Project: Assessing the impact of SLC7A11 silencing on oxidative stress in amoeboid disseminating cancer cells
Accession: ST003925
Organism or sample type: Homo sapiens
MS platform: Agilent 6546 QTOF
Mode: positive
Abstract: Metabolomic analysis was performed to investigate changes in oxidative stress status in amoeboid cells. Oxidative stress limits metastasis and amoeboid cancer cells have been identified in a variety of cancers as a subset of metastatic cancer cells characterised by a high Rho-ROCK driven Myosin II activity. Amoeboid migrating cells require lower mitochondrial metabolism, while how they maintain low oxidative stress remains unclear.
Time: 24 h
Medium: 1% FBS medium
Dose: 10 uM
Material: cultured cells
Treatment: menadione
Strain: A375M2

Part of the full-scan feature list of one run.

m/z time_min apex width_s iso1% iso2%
988.304 8.61 3.8e4 6 - -
988.104 8.61 3.8e4 6 19 -
242.031 8.66 3.6e5 15 11 1
226.054 8.66 1.4e5 14 22 17
393.970 8.66 8.2e4 15 14 -
220.933 8.66 5.3e4 15 - -
114.025 8.67 6.9e4 14 - -
284.008 8.67 3.7e4 13 23 -
371.989 8.69 2.5e5 13 11 -
196.026 8.69 2.3e5 12 9 2
353.978 8.69 4.6e4 13 - -
135.969 8.69 3.9e4 13 - -
124.990 8.71 1.5e5 13 6 -
521.304 8.71 1.3e5 6 31 6
543.285 8.71 6.6e4 5 32 6
356.011 8.71 5.5e4 13 26 -
181.074 8.71 3.8e4 11 - -
305.154 8.72 6.2e4 7 14 -
180.062 8.74 6.3e6 12 8 1
177.053 8.76 1.6e5 11 20 -
126.054 8.77 1.8e6 14 7 -
112.038 8.77 7.5e4 13 - -
249.059 8.77 3.9e4 7 16 -
113.022 8.79 1.1e6 14 - -
188.069 8.79 9.0e5 6 12 1
146.059 8.79 2.5e5 6 10 1
118.064 8.79 1.7e5 6 8 -
144.079 8.79 1.7e5 6 11 -
205.095 8.79 1.6e5 7 14 2
132.080 8.79 9.9e4 6 9 -
143.071 8.79 9.7e4 7 - -
159.090 8.79 9.4e4 6 13 -
158.080 8.79 9.2e4 8 - -
115.053 8.79 7.2e4 7 10 -
117.056 8.79 6.5e4 6 - -
399.104 8.79 6.3e4 13 - -
170.058 8.79 6.0e4 7 12 -
142.064 8.79 5.4e4 6 - -
400.113 8.79 4.3e4 7 23 -
130.064 8.81 4.5e4 6 13 -
406.169 8.84 3.2e5 6 20 4
360.163 8.84 4.4e4 6 20 -
316.209 8.87 2.9e5 5 19 3
473.166 8.87 5.1e4 15 - -
197.127 8.92 6.6e6 5 12 1
243.132 8.92 3.4e5 5 14 2
287.095 8.92 9.1e4 5 15 -
169.132 8.92 4.1e4 5 10 -
155.116 8.92 4.0e4 6 9 -
265.113 8.94 1.0e5 5 14 -
457.041 8.94 4.9e4 5 15 -
180.070 8.97 4.3e4 12 - -
1165.737 8.97 3.8e4 12 - -
882.561 8.99 8.8e4 5 53 17
158.959 9.01 5.8e4 21 - -
349.180 9.02 8.8e4 6 20 3
212.087 9.06 4.7e5 6 11 1
214.916 9.07 1.3e5 20 - -
196.906 9.07 1.0e5 21 - -
599.385 9.09 1.5e5 7 37 9
578.361 9.09 1.4e5 6 36 9
118.919 9.09 7.0e4 20 - -
583.372 9.09 4.5e4 6 73 -
249.155 9.11 4.5e4 9 17 -
176.969 9.11 3.8e4 21 - -
590.361 9.14 1.6e5 5 36 7
882.561 9.16 8.4e4 6 52 16
261.121 9.22 7.9e5 6 15 2
307.126 9.22 7.2e5 6 16 4
135.067 9.22 2.4e5 6 10 -
329.108 9.22 1.1e5 6 19 4
165.053 9.22 7.3e4 6 - -
838.535 9.22 6.6e4 5 46 16
123.043 9.22 5.5e4 6 8 -
488.130 9.22 4.8e4 6 25 8
107.048 9.22 4.5e4 6 - -
198.951 9.22 3.7e4 22 - -
351.090 9.24 6.8e4 6 18 -
126.054 9.29 3.5e6 13 7 1
166.046 9.29 1.2e6 12 7 -
325.068 9.29 9.4e5 12 14 3
353.067 9.29 2.1e5 9 17 3
144.064 9.29 1.9e5 13 9 -
393.206 9.29 7.8e4 6 20 4
220.933 9.29 6.2e4 15 - -
188.028 9.31 7.8e5 12 7 1
357.973 9.31 1.6e5 13 10 3
518.105 9.31 1.3e5 7 23 6
599.385 9.31 8.3e4 7 42 8
683.144 9.31 7.2e4 6 31 8
468.125 9.31 6.0e4 11 - -
309.102 9.31 5.5e4 13 - -
309.091 9.32 3.0e5 12 25 17
138.021 9.32 2.3e5 15 7 -
221.111 9.32 2.1e5 13 24 16
237.089 9.32 1.2e5 13 - -
379.954 9.32 7.8e4 15 10 4
281.078 9.32 5.5e4 13 - -
316.209 9.34 1.1e5 6 19 3
182.011 9.34 9.1e4 15 - -
347.050 9.34 5.4e4 14 16 -
331.072 9.34 3.8e4 13 29 17
122.044 9.36 3.7e4 16 - -
118.919 9.41 4.9e4 7 - -
158.959 9.41 4.8e4 7 - -
180.061 9.42 2.0e5 9 9 -
246.168 9.42 6.0e4 5 15 -
555.359 9.42 5.2e4 6 34 8
982.577 9.42 4.6e4 5 49 16
261.121 9.46 1.5e6 6 15 2
329.108 9.46 1.1e6 5 17 3
307.126 9.46 4.4e5 5 17 3
135.067 9.46 4.0e5 5 11 -
107.048 9.46 9.0e4 6 - -
165.053 9.46 8.1e4 6 - -
123.043 9.46 6.1e4 6 8 -
130.158 9.46 6.1e4 5 8 -
134.059 9.46 4.5e4 6 - -
197.127 9.51 4.3e6 5 12 1
265.113 9.51 3.4e5 6 14 2
243.132 9.51 2.7e5 5 14 2
437.232 9.51 7.6e4 6 24 6
144.064 9.51 7.5e4 7 - -
195.111 9.51 5.7e4 7 14 17
370.157 9.51 4.6e4 6 25 -
392.139 9.51 3.9e4 6 18 -
320.119 9.52 4.4e4 6 14 -
181.095 9.56 8.8e5 6 10 1
229.098 9.56 5.2e5 6 12 6
275.103 9.56 2.7e5 6 14 5
133.030 9.56 6.2e4 6 - -
297.085 9.56 4.1e4 6 - -
362.238 9.57 7.3e4 7 23 -
1153.303 9.57 6.1e4 13 58 30
272.183 9.57 5.5e4 5 16 -
558.183 9.59 8.2e6 13 29 9
1115.356 9.59 4.1e5 10 53 26
304.093 9.59 3.6e5 12 15 5
201.067 9.59 2.6e5 12 12 5
370.103 9.59 1.3e5 13 19 6
158.025 9.59 1.1e5 13 8 7
267.077 9.59 9.7e4 13 18 6
559.234 9.59 9.3e4 13 - -
455.155 9.59 8.8e4 12 27 7
209.090 9.59 6.6e4 13 13 -
255.095 9.59 6.2e4 13 - -
483.150 9.61 3.8e5 12 23 8
1137.337 9.61 3.2e5 11 55 27
287.067 9.61 9.5e4 13 16 6
559.308 9.61 6.9e4 10 - -
212.036 9.61 4.9e4 13 13 8
291.092 9.61 4.6e4 7 17 -
580.164 9.62 3.8e6 10 28 8
581.214 9.62 4.4e4 9 32 -
640.387 9.62 3.8e4 7 90 -
596.133 9.64 2.3e5 12 27 15
298.568 9.64 7.2e4 17 30 -
474.192 9.64 4.9e4 6 26 -
772.090 9.66 8.4e4 18 27 -
699.400 9.67 1.1e5 8 41 9
341.075 9.67 4.5e4 5 16 -
481.258 9.71 9.0e4 5 23 6
429.140 9.71 5.5e4 7 21 8
174.183 9.71 5.2e4 5 11 -
251.100 9.71 4.3e4 7 20 -
743.426 9.71 4.1e4 6 47 15
212.087 9.77 7.8e4 6 11 -
300.214 9.86 1.2e5 5 21 3
996.592 9.86 7.0e4 5 57 23
498.799 9.86 4.0e4 5 61 -
525.284 9.89 7.7e4 6 29 7
558.182 9.92 6.7e5 6 26 8
580.163 9.92 9.4e4 6 28 9
416.224 9.92 9.4e4 6 25 -
703.408 9.92 7.4e4 6 42 10
429.140 9.92 5.0e4 6 25 -
725.389 9.92 3.8e4 6 44 12
460.250 9.97 6.6e4 5 22 -
181.095 10.01 9.2e5 6 10 1
229.098 10.01 6.5e5 6 11 5
297.085 10.01 2.7e5 6 15 6
275.103 10.01 1.5e5 6 15 6
133.030 10.01 4.9e4 6 - -
319.067 10.01 4.2e4 8 17 -
295.124 10.02 6.6e4 5 14 -
569.310 10.04 7.0e4 5 28 9
475.321 10.06 1.1e5 5 28 7
414.127 10.07 3.9e4 6 22 -
211.142 10.09 1.1e7 6 14 1
257.147 10.09 1.2e6 6 13 2
143.080 10.09 8.6e5 6 7 1
126.054 10.09 4.5e5 7 8 -
301.111 10.09 3.0e5 5 16 -
155.080 10.09 2.5e5 6 8 -
279.129 10.09 1.5e5 6 17 -
101.070 10.09 1.1e5 6 5 -
115.085 10.09 8.9e4 6 5 -
229.152 10.09 7.1e4 6 14 -
471.056 10.09 6.7e4 6 16 -
295.094 10.09 4.3e4 6 23 -
